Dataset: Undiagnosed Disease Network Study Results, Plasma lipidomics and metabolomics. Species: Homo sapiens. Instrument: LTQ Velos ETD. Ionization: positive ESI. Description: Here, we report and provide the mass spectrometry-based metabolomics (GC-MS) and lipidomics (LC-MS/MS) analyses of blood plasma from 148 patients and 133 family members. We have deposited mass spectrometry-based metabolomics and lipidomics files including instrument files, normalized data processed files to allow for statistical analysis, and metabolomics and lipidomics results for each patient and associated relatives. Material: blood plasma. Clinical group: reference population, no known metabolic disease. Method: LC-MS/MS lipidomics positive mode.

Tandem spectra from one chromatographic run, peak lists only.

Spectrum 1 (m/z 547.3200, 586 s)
{"data": [[359.2238, 4], [389.3378, 4], [405.3571, 4], [417.2593, 18], [431.3026, 4], [433.4710, 7], [447.2143, 8], [459.3607, 12], [471.3717, 5], [473.4017, 4], [486.7024, 9], [487.3635, 25], [488.3617, 5], [489.3033, 13], [501.2928, 7], [503.3389, 7], [511.5763, 12], [512.3292, 7], [515.4804, 4], [528.5016, 26], [529.4576, 100], [530.3633, 33]]}

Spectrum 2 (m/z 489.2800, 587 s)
{"data": [[327.2856, 8], [343.2260, 6], [357.2574, 7], [359.2851, 11], [375.1377, 6], [377.2805, 6], [389.2547, 11], [401.1976, 16], [412.2003, 6], [415.3374, 10], [427.3952, 8], [429.3440, 14], [431.2702, 26], [433.2820, 6], [443.3977, 6], [445.2454, 25], [453.3133, 10], [454.2532, 10], [457.4366, 8], [471.2212, 100], [472.2446, 40], [480.9073, 29]]}

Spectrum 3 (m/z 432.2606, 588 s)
{"data": [[123.1365, 4], [165.1063, 4], [275.2263, 4], [283.2923, 21], [299.2383, 4], [303.2389, 4], [311.3542, 5], [313.3456, 7], [319.2036, 4], [321.1147, 4], [333.2345, 4], [345.3308, 7], [373.2936, 12], [375.2294, 11], [387.3545, 7], [389.2660, 4], [391.3277, 4], [398.2806, 7], [405.4944, 5], [415.3705, 100], [416.2355, 45], [424.6829, 5]]}

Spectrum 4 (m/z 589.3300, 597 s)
{"data": [[273.1181, 7], [373.2982, 10], [417.3091, 7], [443.2870, 7], [445.2376, 7], [459.3365, 24], [475.1588, 9], [485.3997, 6], [489.1225, 7], [501.2587, 16], [513.1350, 8], [515.2492, 9], [529.3537, 22], [531.2750, 17], [543.4180, 7], [545.4141, 6], [553.5814, 12], [554.3658, 10], [557.4445, 9], [570.6478, 21], [571.4813, 100], [572.3738, 23]]}

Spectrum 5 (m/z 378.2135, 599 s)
{"data": [[85.0902, 9], [97.0934, 33], [99.0127, 39], [101.0614, 24], [111.0655, 17], [112.9857, 24], [115.1540, 41], [123.1188, 20], [141.1550, 21], [157.0173, 49], [195.1374, 10], [231.2783, 9], [248.2521, 22], [290.2231, 13], [301.2243, 10], [318.1261, 20], [319.0731, 10], [336.1778, 13], [343.2418, 23], [359.3723, 30], [360.2478, 100], [361.1405, 83]]}

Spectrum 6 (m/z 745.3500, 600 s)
{"data": [[117.0900, 4], [123.0418, 10], [133.0865, 29], [137.0571, 6], [177.1133, 6], [181.0844, 6], [184.0740, 53], [195.1004, 8], [211.0994, 4], [237.1111, 5], [323.9309, 4], [361.1671, 4], [387.1523, 10], [390.3791, 5], [562.4178, 10], [575.1696, 10], [591.5859, 4], [631.2370, 66], [632.2487, 9], [686.3985, 5], [687.2993, 100], [688.3013, 17]]}

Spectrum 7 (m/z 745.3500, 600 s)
{"data": [[615.4609, 4], [685.6493, 6], [686.6019, 9], [687.3608, 100], [727.5316, 46], [728.5889, 23]]}

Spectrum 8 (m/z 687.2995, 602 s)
{"data": [[198.9929, 19], [331.0875, 23], [387.1500, 65], [519.1116, 14], [575.1743, 77], [631.2374, 100], [687.2997, 24]]}

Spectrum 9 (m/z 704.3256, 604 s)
{"data": [[355.9079, 3], [569.1492, 9], [686.6508, 8], [687.3701, 46], [695.2897, 100], [696.0940, 19]]}

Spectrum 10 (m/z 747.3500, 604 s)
{"data": [[184.1314, 7], [355.2424, 3], [403.1931, 4], [441.3713, 4], [559.3779, 5], [560.4745, 3], [561.4531, 3], [590.9831, 4], [617.3130, 11], [633.3832, 5], [659.5499, 5], [686.4246, 4], [687.4261, 35], [688.4514, 47], [689.3719, 100], [715.4191, 3], [717.4178, 5], [728.5840, 7], [729.6307, 51], [730.6023, 19], [738.6723, 6], [739.2990, 6]]}

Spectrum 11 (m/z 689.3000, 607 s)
{"data": [[184.0741, 9], [198.9928, 9], [200.9897, 17], [331.0869, 6], [332.0905, 5], [333.0841, 19], [387.1499, 13], [388.1533, 18], [389.1473, 58], [520.1143, 4], [521.1100, 12], [575.1744, 5], [576.1771, 26], [577.1727, 74], [631.2318, 3], [632.2402, 32], [633.2360, 100], [689.2976, 22]]}

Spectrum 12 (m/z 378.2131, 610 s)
{"data": [[95.1059, 15], [97.0538, 37], [98.9918, 67], [101.0693, 33], [111.1307, 18], [113.0947, 28], [115.0748, 32], [123.0486, 38], [139.0744, 13], [141.1449, 24], [157.0356, 42], [195.1782, 13], [231.2122, 12], [248.1969, 32], [262.0523, 11], [318.2668, 14], [320.3285, 12], [342.2277, 11], [343.2179, 34], [359.3323, 23], [360.2546, 82], [361.1487, 100]]}

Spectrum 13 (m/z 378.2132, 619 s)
{"data": [[97.0809, 50], [99.0150, 63], [101.0517, 17], [107.0898, 12], [111.1143, 28], [113.1186, 38], [115.0291, 41], [123.1232, 26], [141.1255, 33], [155.1297, 13], [157.0629, 68], [171.1438, 12], [195.1091, 11], [231.1212, 17], [248.2547, 40], [274.1524, 14], [315.2639, 14], [318.1847, 33], [320.2807, 12], [343.3044, 36], [360.2963, 100], [361.2067, 94]]}

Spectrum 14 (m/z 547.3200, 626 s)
{"data": [[341.0678, 6], [373.3820, 6], [391.3989, 5], [403.3814, 6], [417.3187, 20], [433.3272, 6], [447.2651, 6], [459.3350, 18], [471.3792, 6], [473.3761, 5], [485.4426, 6], [487.3514, 33], [489.3819, 14], [497.4224, 6], [503.3903, 15], [511.3526, 15], [512.3766, 12], [515.4127, 11], [528.6940, 56], [529.4709, 100], [530.3622, 72], [538.7329, 9]]}

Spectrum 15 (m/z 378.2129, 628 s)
{"data": [[99.0450, 52], [109.1048, 18], [110.9937, 25], [113.0474, 25], [115.1236, 28], [123.0433, 22], [139.1456, 11], [140.9815, 19], [142.1401, 10], [155.1967, 11], [157.0967, 40], [171.2207, 10], [195.1489, 13], [248.1719, 28], [276.9395, 10], [290.2978, 9], [317.9776, 21], [320.2869, 10], [342.2121, 12], [343.1626, 32], [360.3361, 79], [361.1837, 100]]}

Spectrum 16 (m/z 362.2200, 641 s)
{"data": [[97.0605, 14], [99.0711, 24], [101.0970, 8], [113.0920, 14], [123.1572, 5], [125.0552, 4], [141.1624, 6], [157.2000, 9], [181.1913, 5], [199.1588, 4], [215.1523, 4], [232.2442, 4], [243.1922, 5], [260.2452, 6], [285.2188, 4], [299.1766, 9], [302.2202, 7], [317.3176, 5], [326.7088, 6], [327.3157, 8], [344.3136, 30], [345.2206, 100]]}

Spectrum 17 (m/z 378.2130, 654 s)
{"data": [[99.0147, 65], [113.0571, 46], [115.0619, 57], [123.1349, 41], [131.1165, 12], [137.1643, 13], [141.1352, 28], [142.1696, 16], [155.1285, 12], [157.1237, 55], [195.1808, 16], [207.1837, 12], [248.2072, 36], [290.2369, 13], [318.0211, 46], [320.2908, 13], [332.2923, 11], [342.3235, 19], [343.2435, 15], [359.3570, 21], [360.3004, 97], [361.1719, 100]]}

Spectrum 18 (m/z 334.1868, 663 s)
{"data": [[97.0832, 34], [99.1377, 14], [101.1397, 16], [109.1245, 10], [111.1263, 12], [113.1034, 17], [115.1303, 23], [123.1599, 12], [125.1343, 8], [131.1555, 10], [141.0616, 12], [149.0656, 15], [157.1873, 23], [167.1183, 10], [169.1415, 28], [171.1193, 36], [204.0338, 13], [215.0522, 20], [298.1068, 9], [299.0980, 21], [316.2615, 46], [317.2554, 100]]}

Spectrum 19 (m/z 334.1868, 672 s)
{"data": [[99.1300, 17], [101.0336, 24], [109.1221, 18], [113.0205, 30], [115.0437, 14], [123.1192, 9], [130.9852, 9], [149.1277, 11], [155.1872, 10], [157.1638, 18], [167.1201, 13], [169.0644, 22], [171.1152, 30], [204.1014, 13], [215.1681, 18], [257.2256, 10], [271.2897, 10], [274.2074, 9], [292.1412, 10], [299.1822, 24], [316.1159, 59], [317.1355, 100]]}

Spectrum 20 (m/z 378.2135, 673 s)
{"data": [[95.1327, 11], [99.0678, 53], [101.1157, 27], [111.1265, 29], [113.1183, 37], [131.1092, 8], [137.0610, 11], [141.0809, 28], [155.1201, 13], [157.0332, 56], [159.0746, 11], [183.2368, 8], [195.1554, 11], [248.1721, 23], [315.1368, 13], [318.1783, 44], [319.2015, 9], [332.3269, 9], [342.2530, 17], [343.1449, 21], [360.2594, 100], [361.2770, 91]]}

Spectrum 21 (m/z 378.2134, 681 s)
{"data": [[99.0795, 33], [101.1361, 24], [111.0579, 24], [113.1248, 33], [115.0979, 36], [123.0952, 17], [137.1221, 13], [139.1820, 20], [141.1402, 19], [157.1177, 48], [195.2469, 12], [248.2016, 22], [279.9568, 10], [289.2410, 15], [290.2310, 10], [304.8744, 10], [318.1339, 34], [342.1960, 18], [343.2221, 26], [359.2795, 22], [360.3565, 100], [361.1770, 83]]}

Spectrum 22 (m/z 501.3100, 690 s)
{"data": [[333.1259, 5], [389.1888, 100], [445.2516, 76], [501.3163, 25]]}

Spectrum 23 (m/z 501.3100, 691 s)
{"data": [[389.2067, 13], [445.2523, 100], [483.3312, 3]]}

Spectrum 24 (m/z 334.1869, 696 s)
{"data": [[97.0369, 24], [99.0890, 21], [101.0965, 19], [109.1349, 17], [113.0330, 17], [115.1090, 9], [131.1096, 8], [141.1166, 8], [142.9822, 8], [149.0437, 15], [155.1251, 7], [157.1398, 17], [167.0619, 10], [169.1054, 23], [171.1262, 17], [215.2042, 20], [264.2369, 6], [274.2383, 10], [276.0811, 7], [299.1628, 29], [316.2152, 55], [317.1351, 100]]}

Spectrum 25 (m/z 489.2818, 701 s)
{"data": [[95.0854, 4], [97.0644, 5], [104.9924, 7], [123.0419, 7], [123.0809, 4], [123.1174, 4], [160.9913, 5], [197.0796, 4], [204.9814, 45], [209.0802, 5], [222.9920, 36], [255.1213, 5], [265.0023, 8], [283.1165, 4], [291.1266, 14], [317.1068, 87], [329.2448, 4], [330.2471, 11], [335.1172, 100], [353.1266, 8], [377.1280, 7], [471.4244, 4]]}

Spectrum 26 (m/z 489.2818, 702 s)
{"data": [[255.0837, 5], [317.1520, 62], [335.0993, 18], [341.2222, 5], [357.2397, 5], [359.0984, 13], [377.1396, 100], [389.3538, 5], [401.3876, 13], [429.2775, 20], [431.3102, 11], [432.3352, 6], [433.3113, 5], [439.4808, 10], [445.3452, 7], [453.3218, 12], [454.2491, 10], [457.3548, 8], [470.4457, 14], [471.4155, 92], [472.2845, 33], [480.8144, 20]]}

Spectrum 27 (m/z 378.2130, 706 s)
{"data": [[95.0486, 25], [97.1030, 31], [99.0864, 56], [101.1215, 25], [111.1065, 25], [113.1193, 34], [115.0737, 38], [123.1670, 38], [137.1370, 12], [141.0117, 26], [155.1317, 12], [157.1304, 58], [159.0711, 12], [248.1787, 28], [290.2526, 12], [315.2179, 13], [318.2141, 37], [332.3180, 14], [342.2665, 14], [343.2180, 27], [360.3128, 86], [361.2530, 100]]}

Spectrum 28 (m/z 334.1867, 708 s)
{"data": [[99.0483, 32], [101.0945, 23], [109.0785, 11], [111.1328, 13], [113.0444, 28], [115.1324, 28], [123.0888, 7], [149.1357, 20], [157.1339, 24], [167.1569, 15], [169.1284, 30], [171.1548, 27], [183.1864, 6], [187.1307, 10], [215.0897, 16], [257.2039, 7], [271.2446, 10], [274.2293, 13], [298.3068, 11], [299.1959, 18], [316.2448, 56], [317.1127, 100]]}

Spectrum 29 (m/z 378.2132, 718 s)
{"data": [[99.0475, 64], [109.1290, 9], [111.1068, 14], [113.1476, 25], [115.1223, 33], [141.0631, 29], [142.1891, 9], [151.1624, 9], [157.1369, 37], [159.0763, 9], [171.1959, 9], [179.1923, 9], [248.2166, 34], [271.0839, 8], [294.2887, 8], [318.2235, 39], [332.2248, 8], [333.7589, 12], [342.2536, 11], [343.1913, 29], [360.3711, 100], [361.1831, 91]]}

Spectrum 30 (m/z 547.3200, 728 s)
{"data": [[255.1580, 4], [295.2180, 5], [303.2782, 5], [357.2262, 5], [403.2863, 6], [415.3536, 5], [417.1721, 18], [433.2188, 5], [447.2627, 6], [459.3173, 13], [471.2989, 8], [487.1765, 25], [489.3075, 12], [501.4288, 9], [503.3208, 5], [511.3064, 12], [512.3439, 10], [515.3856, 7], [528.6298, 34], [529.4675, 100], [530.3545, 57], [538.5011, 4]]}

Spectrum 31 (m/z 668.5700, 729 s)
{"data": [[177.1060, 9], [221.0800, 8], [229.2363, 3], [265.1150, 6], [273.1994, 12], [283.2390, 9], [311.3092, 6], [327.2790, 5], [371.2610, 52], [467.4312, 4], [511.4303, 100], [650.6876, 7], [651.5478, 33]]}

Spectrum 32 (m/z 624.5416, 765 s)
{"data": [[133.0430, 4], [177.1388, 5], [221.1182, 6], [265.1803, 4], [273.2007, 8], [283.2115, 5], [327.1859, 55], [467.3476, 100], [468.0226, 4], [566.4344, 3], [579.6230, 4], [589.5477, 4], [606.5853, 12], [607.5259, 30]]}

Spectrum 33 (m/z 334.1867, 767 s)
{"data": [[97.0806, 24], [101.0995, 23], [109.1251, 9], [111.1478, 13], [131.1602, 11], [141.1593, 8], [149.1804, 15], [157.1201, 12], [167.0765, 15], [169.1139, 23], [171.0491, 19], [187.1742, 9], [204.1646, 8], [215.2139, 24], [257.1720, 11], [271.2839, 6], [274.1704, 11], [290.0225, 4], [292.2231, 7], [299.3285, 8], [316.2052, 53], [317.1485, 100]]}

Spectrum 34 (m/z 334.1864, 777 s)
{"data": [[95.1224, 6], [99.0943, 12], [101.1349, 24], [111.1153, 18], [113.0829, 19], [127.0406, 6], [131.0513, 7], [139.1249, 7], [149.0860, 12], [157.1129, 13], [166.8909, 12], [169.1504, 21], [171.1189, 26], [203.2180, 7], [204.2334, 7], [215.0826, 17], [260.1642, 6], [274.0867, 8], [298.0418, 8], [299.2491, 22], [316.2291, 41], [317.2244, 100]]}

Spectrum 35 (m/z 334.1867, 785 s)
{"data": [[99.0615, 16], [101.0448, 27], [109.1334, 20], [113.1119, 31], [115.0468, 27], [123.0394, 10], [125.1305, 7], [149.0988, 12], [153.1419, 7], [157.1830, 21], [167.1768, 10], [169.0696, 29], [171.1574, 28], [179.1768, 7], [215.2161, 28], [257.1725, 10], [271.1861, 15], [274.0714, 10], [289.2539, 7], [299.1974, 14], [316.2657, 66], [317.2717, 100]]}

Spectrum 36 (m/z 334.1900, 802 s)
{"data": [[97.1173, 28], [99.1171, 20], [101.0739, 32], [113.1175, 20], [115.0732, 18], [123.1236, 12], [127.0536, 7], [131.1412, 11], [141.1200, 7], [149.1152, 10], [151.1378, 7], [157.1218, 16], [169.1155, 17], [171.2040, 22], [187.2039, 7], [215.2163, 23], [241.2210, 7], [257.3050, 13], [274.3433, 16], [299.2343, 21], [316.2621, 45], [317.2067, 100]]}

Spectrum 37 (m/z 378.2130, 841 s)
{"data": [[99.0343, 43], [111.1107, 14], [113.1064, 22], [115.1465, 32], [123.0683, 18], [137.1343, 13], [141.1501, 21], [142.1524, 9], [151.0778, 9], [155.1303, 10], [157.0111, 45], [171.1483, 8], [195.1261, 11], [231.1295, 13], [248.2047, 23], [315.1174, 8], [318.2211, 21], [333.3031, 9], [343.1618, 31], [359.3915, 22], [360.3177, 100], [361.3281, 81]]}

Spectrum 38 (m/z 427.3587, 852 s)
{"data": [[165.0965, 100], [175.0486, 6], [179.1171, 9], [185.1173, 19], [189.1006, 8], [191.1075, 8], [203.1034, 15], [205.1157, 21], [217.1665, 7], [219.1298, 6], [231.1566, 5], [269.2407, 5], [297.2701, 11], [315.2607, 44], [345.3392, 5], [367.3216, 8], [371.3212, 14], [385.3053, 7], [399.3894, 5], [409.3748, 19], [410.2713, 5], [412.4158, 6]]}

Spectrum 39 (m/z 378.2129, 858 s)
{"data": [[97.1110, 27], [99.0389, 56], [109.1438, 15], [111.0621, 19], [113.1162, 26], [115.0924, 37], [121.1265, 10], [123.1216, 22], [125.1248, 13], [139.1205, 10], [141.0382, 24], [142.0700, 14], [157.0411, 45], [195.1301, 12], [231.2290, 16], [248.1305, 28], [318.2828, 30], [320.2704, 13], [359.2793, 14], [360.2686, 100], [361.2917, 63], [369.1897, 12]]}

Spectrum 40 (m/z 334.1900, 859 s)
{"data": [[97.1272, 18], [101.0954, 22], [109.0994, 12], [113.0540, 25], [115.0306, 29], [123.1417, 12], [127.1139, 8], [139.0902, 11], [141.0297, 9], [149.1408, 12], [155.1727, 10], [157.1893, 11], [167.0874, 12], [169.1125, 19], [171.0733, 25], [215.1830, 21], [267.1921, 8], [271.1974, 15], [274.2579, 13], [299.1808, 13], [316.2768, 52], [317.1900, 100]]}

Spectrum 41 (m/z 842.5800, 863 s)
{"data": [[123.0417, 4], [184.0739, 100], [659.4712, 10], [781.4568, 3], [783.4676, 7]]}

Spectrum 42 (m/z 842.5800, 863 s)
{"data": [[184.0660, 16], [586.4596, 6], [662.4660, 74], [702.5105, 100], [711.5401, 8], [712.4507, 6], [721.2638, 6], [728.4779, 8], [753.6864, 7], [754.4991, 7], [768.5649, 8], [781.6852, 7], [782.6221, 10], [783.6307, 39], [784.6028, 14], [798.8950, 10], [806.7049, 16], [810.7108, 8], [823.6293, 13], [824.6749, 51], [825.5407, 10], [834.2049, 6]]}

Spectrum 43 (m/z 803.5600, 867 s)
{"data": [[95.9477, 3], [111.9822, 4], [184.0739, 36], [185.0788, 4], [219.1751, 100], [220.1783, 84], [221.1813, 18], [246.8952, 3], [252.0232, 3], [275.9863, 3], [334.6886, 4], [493.9241, 4]]}

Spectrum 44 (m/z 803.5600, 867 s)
{"data": [[203.1383, 8], [204.1176, 4], [219.1910, 100], [220.1696, 81], [221.1555, 23], [729.7899, 4], [730.5996, 12], [784.2296, 3], [785.3965, 15], [786.5146, 60]]}

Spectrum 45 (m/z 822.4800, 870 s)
{"data": [[184.0144, 12], [386.0388, 10], [523.5059, 4], [548.3876, 3], [549.4348, 5], [551.4862, 6], [577.4060, 3], [604.2972, 100], [692.5432, 7], [705.5195, 4], [727.4690, 6], [736.8632, 4], [761.8716, 4], [762.5659, 18], [763.5004, 18], [764.4598, 6], [766.5718, 27], [786.5214, 4], [790.7206, 5], [803.9849, 10], [804.6765, 21], [805.7374, 12]]}

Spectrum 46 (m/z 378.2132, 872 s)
{"data": [[97.0734, 44], [101.0774, 40], [115.0460, 39], [123.1228, 37], [141.0860, 33], [153.1505, 11], [155.0681, 12], [157.0686, 49], [171.1879, 16], [195.2134, 15], [235.0746, 12], [248.1141, 23], [290.2208, 10], [318.2380, 19], [319.1963, 12], [332.8947, 14], [336.2673, 11], [342.2897, 15], [343.2715, 28], [359.2523, 13], [360.2360, 96], [361.2236, 100]]}

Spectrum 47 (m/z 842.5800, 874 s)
{"data": [[184.0528, 40], [233.2606, 15], [349.4093, 12], [379.1340, 16], [401.1087, 13], [516.1949, 17], [551.3877, 13], [593.5386, 13], [601.5188, 14], [611.3267, 16], [712.3382, 16], [722.8066, 20], [737.2886, 14], [747.4268, 15], [754.5385, 23], [771.7066, 14], [780.2860, 18], [783.1165, 86], [820.8903, 24], [824.7657, 64], [825.6763, 15], [842.5863, 100]]}

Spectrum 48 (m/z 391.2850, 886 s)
{"data": [[97.0901, 7], [99.0762, 9], [113.0879, 35], [114.0841, 13], [123.0673, 7], [149.0067, 100], [150.0308, 57], [157.0640, 12], [167.0937, 21], [168.0804, 7], [261.2859, 8], [262.0708, 17], [279.1659, 50], [280.1686, 97], [329.1889, 6], [332.2267, 9], [333.2773, 5], [357.1917, 15], [373.3716, 8], [374.2810, 29], [375.2079, 40], [391.2802, 64]]}

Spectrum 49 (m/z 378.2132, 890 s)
{"data": [[95.1219, 18], [97.1149, 33], [99.0661, 50], [101.1404, 28], [109.1122, 8], [111.1252, 15], [113.1297, 16], [115.0729, 33], [123.1340, 17], [125.1167, 9], [137.0623, 10], [141.1089, 17], [142.1136, 10], [157.1346, 58], [171.0775, 16], [248.0972, 35], [290.1038, 9], [315.3177, 8], [318.0268, 32], [343.2222, 28], [360.2971, 78], [361.1640, 100]]}

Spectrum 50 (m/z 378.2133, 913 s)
{"data": [[85.0576, 10], [95.0878, 10], [101.1394, 21], [111.0067, 23], [113.0938, 38], [115.0740, 43], [123.0820, 18], [139.0451, 9], [141.1135, 39], [157.1376, 43], [171.1295, 20], [195.1728, 10], [220.1640, 10], [231.0224, 18], [248.2176, 17], [290.2342, 12], [318.1730, 28], [319.3363, 13], [343.2401, 28], [359.3787, 14], [360.2673, 100], [361.2581, 88]]}

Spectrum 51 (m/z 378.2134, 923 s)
{"data": [[97.0884, 32], [99.1378, 63], [101.0779, 18], [111.1418, 21], [113.1379, 18], [115.1173, 39], [123.0979, 19], [125.1530, 10], [139.0706, 12], [141.1140, 26], [157.1007, 39], [171.1413, 12], [195.1233, 11], [248.1512, 37], [290.3045, 12], [318.3412, 31], [332.2965, 21], [336.2512, 11], [343.2908, 22], [359.3391, 21], [360.3121, 94], [361.1963, 100]]}

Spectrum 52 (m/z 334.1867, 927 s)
{"data": [[97.0858, 46], [99.0724, 15], [101.1272, 30], [109.0799, 16], [111.0499, 14], [113.0419, 22], [115.1037, 17], [123.1095, 13], [141.1084, 9], [148.9980, 18], [153.1649, 8], [157.1185, 14], [167.0496, 25], [169.1289, 34], [171.1199, 22], [204.2296, 7], [215.1174, 19], [241.1301, 10], [274.1758, 13], [299.1726, 13], [316.2784, 72], [317.1624, 100]]}

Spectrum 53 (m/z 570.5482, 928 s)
{"data": [[121.1163, 4], [123.0744, 4], [135.0696, 7], [137.0896, 5], [149.0758, 7], [163.0996, 3], [207.2018, 5], [215.1862, 4], [225.1798, 46], [254.2708, 20], [271.2742, 8], [272.2659, 100], [272.9075, 4], [283.2827, 4], [311.2960, 8], [328.2948, 16], [371.2481, 5], [496.4923, 12], [514.5869, 3], [535.3625, 6], [552.6019, 15], [553.4137, 51]]}

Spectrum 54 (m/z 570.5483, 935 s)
{"data": [[121.1026, 4], [123.1508, 5], [135.0912, 7], [137.1349, 4], [149.1504, 6], [207.1423, 4], [225.1826, 47], [254.2574, 22], [271.2726, 7], [272.2954, 100], [311.2292, 3], [328.3415, 16], [496.5224, 13], [552.4208, 4], [553.4758, 21]]}

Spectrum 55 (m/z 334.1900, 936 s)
{"data": [[97.0906, 22], [99.0928, 16], [101.0618, 39], [111.1438, 11], [113.1509, 22], [115.1267, 25], [125.1211, 10], [127.1197, 8], [130.9874, 8], [157.1526, 17], [167.1156, 15], [169.0443, 29], [171.0760, 16], [185.1258, 8], [187.1368, 8], [215.1831, 29], [271.2429, 13], [274.2851, 11], [290.2594, 9], [299.2466, 20], [316.2700, 51], [317.2094, 100]]}

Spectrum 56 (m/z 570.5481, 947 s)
{"data": [[121.0827, 4], [123.1399, 5], [135.1272, 9], [137.1345, 4], [149.1106, 6], [151.1901, 3], [207.2345, 4], [225.2157, 50], [254.3045, 22], [271.3386, 7], [272.3226, 100], [328.3751, 15], [453.3412, 4], [457.1852, 3], [458.2148, 9], [496.5529, 14], [513.2957, 20], [514.3146, 97], [552.4900, 4], [553.5183, 21]]}

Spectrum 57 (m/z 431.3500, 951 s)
{"data": [[151.1086, 6], [163.1816, 7], [165.1184, 50], [166.1418, 25], [167.0951, 100], [177.1293, 6], [181.1136, 7], [191.1068, 8], [193.0957, 8], [203.1019, 6], [205.1540, 11], [206.1759, 8], [207.1230, 26], [219.1666, 6], [221.1201, 15], [235.1697, 7], [291.2617, 7], [311.3050, 6], [402.3937, 13], [403.3730, 33], [412.4169, 18], [413.3740, 64]]}

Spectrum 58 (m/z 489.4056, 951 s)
{"data": [[377.2762, 8], [431.3759, 100], [447.4489, 10], [454.4848, 4], [470.7638, 3], [471.4993, 15], [472.3527, 10], [480.1643, 4], [481.0194, 7]]}

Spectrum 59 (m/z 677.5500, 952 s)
{"data": [[184.0739, 100], [185.0775, 27], [186.0783, 11]]}

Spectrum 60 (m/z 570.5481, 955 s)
{"data": [[121.0984, 4], [123.1064, 5], [135.1120, 10], [137.1267, 5], [149.1327, 6], [151.1366, 3], [163.2100, 3], [225.2253, 47], [254.2999, 20], [271.3224, 6], [272.3142, 100], [328.3487, 16], [496.5308, 16], [514.5099, 7], [553.5217, 8]]}

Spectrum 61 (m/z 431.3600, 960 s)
{"data": [[163.1614, 12], [164.1259, 10], [165.1367, 100], [166.0900, 74], [167.0710, 92], [177.1317, 8], [181.1526, 9], [191.1264, 12], [193.1306, 10], [205.1043, 18], [206.0999, 16], [207.1004, 24], [219.1192, 8], [220.1606, 7], [221.1243, 16], [291.2588, 8], [311.3344, 12], [312.2825, 8], [332.3852, 7], [403.4001, 41], [412.4324, 19], [413.3586, 80]]}

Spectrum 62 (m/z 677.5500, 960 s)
{"data": [[184.0739, 100], [185.0776, 28], [186.0782, 12]]}

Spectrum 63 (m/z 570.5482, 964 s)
{"data": [[121.1192, 3], [123.0663, 5], [135.0864, 10], [137.0417, 7], [149.1837, 4], [151.1153, 4], [225.2076, 45], [254.2796, 20], [271.2733, 8], [272.2820, 100], [283.2729, 3], [328.3382, 15], [496.5250, 12], [514.5889, 4], [553.4122, 9]]}
